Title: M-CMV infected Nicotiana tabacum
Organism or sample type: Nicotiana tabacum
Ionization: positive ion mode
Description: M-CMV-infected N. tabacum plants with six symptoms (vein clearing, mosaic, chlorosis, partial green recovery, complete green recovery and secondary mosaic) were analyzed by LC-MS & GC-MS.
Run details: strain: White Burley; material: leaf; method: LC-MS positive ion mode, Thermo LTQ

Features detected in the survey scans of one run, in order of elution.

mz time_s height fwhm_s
154.8 1 4.9e5 2
136.8 1 2.6e5 2
182.8 1 1.3e5 2
165.0 1 8.7e4 2
152.9 33 1.0e6 5
234.1 33 2.8e5 7
248.9 33 2.1e5 6
212.6 33 1.1e5 4
122.9 33 5.9e6 5
166.7 33 5.7e6 5
150.8 33 3.2e6 5
146.2 33 1.8e6 6
184.6 33 8.9e5 4
218.8 33 8.1e5 5
164.9 33 7.6e5 5
194.7 33 7.4e5 5
180.2 33 3.7e5 3
178.9 33 2.4e5 5
133.0 33 2.1e5 5
162.9 33 1.5e5 4
236.8 33 1.4e5 6
262.6 33 1.3e5 6
143.0 33 8.7e4 4
138.8 34 4.5e6 5
136.9 34 1.6e6 5
120.9 34 6.8e5 5
152.0 34 6.7e5 4
105.0 34 6.0e5 5
156.7 34 4.3e5 5
250.6 34 3.7e5 5
135.0 34 1.9e5 4
183.6 34 1.6e5 3
248.1 34 1.0e5 4
264.7 34 9.2e4 5
148.9 34 4.7e5 5
219.9 34 2.3e5 5
120.3 34 1.8e5 3
194.1 34 1.2e5 3
262.9 34 1.2e5 5
180.8 35 9.0e5 4
234.7 35 7.5e5 5
119.0 35 2.7e5 5
232.8 35 2.6e5 5
147.1 35 2.6e5 6
220.9 35 2.3e5 6
249.9 35 1.3e5 4
246.9 35 9.2e4 5
138.1 35 7.8e5 2
89.1 35 2.4e5 6
156.0 35 1.5e5 4
321.0 37 1.4e5 3
186.9 37 9.4e4 3
337.0 38 1.2e5 2
168.8 38 1.1e6 2
207.0 38 7.7e5 2
290.8 38 7.1e5 2
374.8 38 3.2e5 2
542.7 38 2.7e5 2
544.9 38 1.9e5 1
84.9 38 1.4e5 3
460.8 38 1.2e5 2
626.6 38 1.1e5 2
628.8 38 1.0e5 2
112.9 38 2.7e5 1
196.9 38 2.0e5 2
280.9 38 1.8e5 1
364.7 38 1.5e5 2
164.1 38 1.3e5 2
112.0 38 1.2e5 4
199.0 38 1.1e5 2
450.9 38 1.0e5 3
618.8 38 8.8e4 2
209.0 39 4.8e5 2
282.9 39 1.8e5 1
114.9 39 1.3e5 1
213.1 39 1.1e5 2
189.0 39 1.0e5 1
175.1 39 2.1e6 1
171.0 39 1.5e6 1
185.1 39 9.6e5 1
156.2 39 1.7e5 1
302.8 39 1.7e5 2
325.3 39 1.3e5 1
379.1 39 1.1e5 2
194.0 39 8.9e4 1
133.0 40 2.2e6 1
278.9 40 6.5e5 1
265.0 40 2.6e5 1
225.2 40 2.5e5 1
147.1 40 7.4e6 2
292.9 40 1.2e6 1
130.1 40 1.0e5 2
104.0 40 4.6e6 1
148.0 41 1.8e6 2
120.0 41 8.4e5 2
170.0 41 5.7e5 2
357.1 41 2.5e5 3
307.1 41 2.4e5 2
202.0 41 2.2e5 2
334.9 41 1.9e5 2
188.0 41 1.9e5 2
187.2 41 1.2e5 3
375.0 41 1.2e5 2
339.2 41 1.0e5 2
356.3 41 9.2e4 2
84.0 41 2.1e5 2
205.1 42 1.0e6 4
163.1 42 2.1e5 3
169.1 42 2.1e5 3
204.2 42 2.1e5 3
265.2 42 1.9e5 2
176.1 42 1.6e5 2
177.1 42 1.3e5 3
411.4 42 1.1e5 2
114.0 42 8.7e4 1
198.0 43 6.2e5 2
309.2 43 1.5e5 2
159.0 43 1.3e5 2
137.0 43 1.3e5 2
118.0 43 4.9e5 2
242.1 43 2.3e5 2
154.1 43 8.9e4 3
138.1 44 3.1e5 2
93.0 44 1.4e5 4
100.0 44 9.2e4 3
191.1 44 3.2e5 2
374.3 44 2.3e5 3
357.3 44 1.8e5 2
160.1 44 1.4e5 2
116.0 45 1.1e6 2
231.0 45 1.4e5 2
417.0 45 1.1e5 2
134.1 45 1.0e5 2
434.1 45 5.2e5 3
193.1 45 1.4e5 3
86.0 46 6.4e5 2
234.2 46 1.1e5 1
276.2 46 9.2e4 3
272.1 46 3.6e5 2
226.1 46 3.5e5 3
161.1 46 8.7e4 2
98.0 47 6.3e5 1
286.1 47 7.5e5 2
210.1 48 2.3e6 2
274.2 48 1.6e5 2
118.1 48 5.1e5 2
131.1 49 4.8e5 2
175.2 49 8.0e5 2
104.1 49 1.1e5 2
174.2 50 2.3e5 2
360.1 50 9.0e4 3
335.1 50 2.0e5 2
293.3 50 9.6e4 4
255.1 51 8.5e5 2
144.1 51 1.6e5 2
277.3 52 1.4e6 2
150.1 52 2.9e5 2
179.2 52 9.7e4 2
272.2 52 1.0e5 2
330.1 52 1.6e5 2
102.0 53 1.4e6 2
84.0 53 1.3e6 2
321.9 53 9.9e4 3
152.0 54 9.9e5 2
135.0 54 9.6e4 2
133.0 54 9.5e4 8
161.1 54 1.6e5 2
136.0 55 5.0e6 2
330.2 55 1.2e5 2
152.0 56 8.8e5 2
146.0 58 6.4e5 2
163.1 58 2.3e5 2
244.1 58 3.0e5 3
118.0 58 2.8e6 2
256.1 60 4.6e5 2
130.1 60 4.8e5 2
515.4 61 1.3e5 2
91.0 62 9.6e4 22
244.3 63 1.1e5 2
132.1 64 7.2e5 2
168.1 64 3.0e5 2
192.1 64 9.4e4 2
170.0 65 5.0e6 2
338.9 65 3.6e5 2
149.1 66 4.3e6 2
296.8 66 2.2e5 1
221.9 66 9.0e4 2
515.4 67 1.3e5 2
102.1 67 2.4e5 2
304.2 67 1.6e5 2
153.1 67 2.3e7 2
304.8 67 1.3e6 2
240.2 67 6.1e5 2
303.6 67 1.2e5 2
124.1 68 1.3e5 2
150.1 68 5.3e5 2
142.2 68 9.2e4 2
279.2 69 7.0e5 2
261.3 69 1.8e5 1
179.1 69 2.0e5 3
341.2 69 1.9e5 1
235.5 69 1.1e5 2
163.1 70 9.2e7 2
324.8 70 8.4e6 2
324.1 70 2.7e6 2
360.8 70 3.3e5 2
589.0 70 8.7e4 2
323.3 70 2.3e5 2
222.1 72 2.9e5 3
235.8 72 1.3e5 9
93.0 73 4.3e5 4
210.0 76 2.9e5 5
515.4 76 9.1e5 2
222.0 77 3.1e5 3
202.2 77 5.6e5 2
159.1 78 1.3e5 20
124.0 79 2.7e5 2
179.1 79 1.4e6 1
357.2 79 5.7e5 1
341.0 79 1.2e5 3
147.0 79 4.7e5 3
332.3 79 4.1e5 2
130.0 79 3.9e5 2
259.0 79 1.5e5 2
338.9 79 1.1e5 2
161.1 80 1.1e7 2
320.8 80 2.8e5 2
321.9 80 1.1e5 2
233.9 80 9.8e4 2
515.4 80 2.0e5 2
289.8 80 1.6e5 3
324.9 81 1.1e5 2
186.1 82 5.2e6 2
371.0 82 7.4e5 2
323.0 82 1.5e5 2
249.2 82 1.4e5 1
370.4 82 1.2e5 2
138.1 82 5.5e6 2
182.1 82 1.4e6 2
367.0 82 2.8e5 1
429.9 83 2.6e5 1
425.9 83 2.1e5 1
245.1 83 8.7e5 2
261.9 83 1.4e5 1
256.1 85 2.4e5 2
324.8 85 1.3e5 2
440.8 85 8.7e4 4
136.0 85 1.7e5 2
95.6 86 9.1e4 6
599.5 86 2.9e5 2
96.1 87 2.5e5 6
205.0 87 3.1e5 2
91.0 87 1.0e5 12
168.1 87 9.3e4 2
176.1 88 9.0e4 2
322.2 89 9.9e4 2
132.0 89 5.9e6 2
263.0 89 2.6e5 2
102.1 91 9.3e4 22
348.2 92 1.2e5 2
135.0 92 2.4e7 1
268.9 92 1.5e6 1
208.0 92 1.4e5 3
413.0 92 9.4e4 3
265.9 93 5.5e5 2
132.0 93 5.2e6 2
262.9 93 1.1e5 2
284.1 93 9.8e4 2
168.0 95 2.9e5 2
126.0 96 1.0e5 2
96.2 98 5.3e5 2
240.2 98 8.8e4 2
169.1 99 2.3e5 2
237.8 100 3.1e5 2
474.5 100 2.0e5 2
88.1 100 2.3e5 2
238.1 103 1.7e5 2
168.0 103 1.7e5 1
88.0 103 2.2e7 2
161.0 103 1.6e5 4
211.0 103 1.1e5 2
95.6 105 2.2e5 6
322.3 105 1.8e5 2
789.6 106 4.3e5 2
200.2 106 3.6e5 2
270.1 106 1.7e5 1
404.2 108 1.1e5 3
220.1 109 1.1e6 2
789.6 109 5.2e5 2
403.4 109 1.6e5 2
237.0 109 1.6e5 3
403.8 109 1.7e5 5
627.6 112 6.9e5 2
174.1 114 6.6e6 1
173.1 114 3.3e6 1
172.2 114 2.2e6 1
346.1 114 3.7e5 1
347.1 114 3.3e5 1
345.1 114 3.1e5 1
344.2 114 1.7e5 1
196.0 114 1.4e5 3
171.2 115 6.9e5 2
170.5 115 1.3e5 2
243.4 115 1.7e5 2
627.6 115 6.6e5 2
188.1 115 1.1e5 2
166.0 116 1.0e7 2
330.9 116 7.5e5 2
95.6 117 1.8e5 5
250.2 118 9.4e4 2
659.6 119 9.8e4 3
122.0 120 3.3e7 2
242.9 120 6.1e5 2
260.2 120 1.9e5 2
400.0 120 1.3e5 4
153.7 120 1.1e5 2
105.1 120 8.7e4 4
195.0 120 2.0e5 3
194.2 120 9.1e4 3
348.0 122 1.6e5 2
627.6 122 1.7e5 2
182.1 122 1.2e5 2
212.1 122 1.3e5 2
184.1 124 9.1e4 2
316.3 125 1.2e5 2
220.1 126 5.3e5 2
392.4 127 1.5e5 2
263.2 127 9.0e4 2
265.2 127 7.1e5 2
214.2 128 9.6e4 3
250.2 129 7.5e5 2
229.0 129 9.1e4 2
448.4 129 2.5e5 2
95.7 130 3.5e5 5
391.4 131 8.7e5 3
319.2 133 2.3e5 2
298.1 134 8.7e4 2
306.2 134 1.4e5 2
322.9 134 1.1e5 2
423.4 134 1.2e5 5
486.7 134 9.3e4 10
96.1 135 5.9e5 5
161.1 136 8.9e5 2
370.1 136 1.3e5 1
210.1 136 9.0e6 2
419.1 136 1.5e6 2
232.1 136 1.0e5 2
209.2 136 7.5e5 2
418.2 136 2.7e5 2
205.1 137 2.0e6 2
256.1 138 1.6e5 2
298.2 138 8.6e4 2
316.3 139 3.6e5 2
265.2 139 2.3e5 2
193.9 141 1.3e5 2
295.1 141 8.9e4 2
318.2 142 1.6e5 2
102.0 142 1.6e5 21
300.5 142 1.2e5 2
176.1 142 8.7e4 2
130.1 143 1.5e6 2
152.1 144 2.1e5 2
476.3 144 1.4e5 2
190.1 144 1.7e5 2
231.2 144 1.7e5 2
174.2 146 1.9e5 2
182.2 149 2.7e5 2
581.7 149 1.8e5 6
597.6 150 1.1e5 7
333.4 151 1.2e5 2
114.0 152 8.1e5 2
227.1 152 1.1e5 2
300.2 152 1.3e5 2
597.8 153 9.4e4 4
197.1 157 1.0e6 2
198.0 157 2.5e5 2
404.0 157 3.2e5 2
500.7 158 2.7e5 7
516.5 158 1.1e5 3
170.1 158 8.7e5 2
187.0 158 8.2e5 2
360.1 158 1.9e5 2
192.2 158 9.9e4 2
284.1 158 9.6e4 2
169.1 159 3.9e6 2
186.0 159 2.7e6 2
359.0 159 3.9e5 3
191.1 159 3.3e5 2
337.1 159 1.2e5 1
358.1 159 1.2e5 2
168.2 159 3.5e5 2
353.0 159 1.8e5 2
375.1 159 1.7e5 4
324.2 159 9.2e4 2
185.1 160 8.9e6 2
391.0 160 7.8e5 2
207.1 160 6.9e5 2
390.3 160 2.4e5 2
623.1 160 2.4e5 2
201.9 160 3.3e6 2
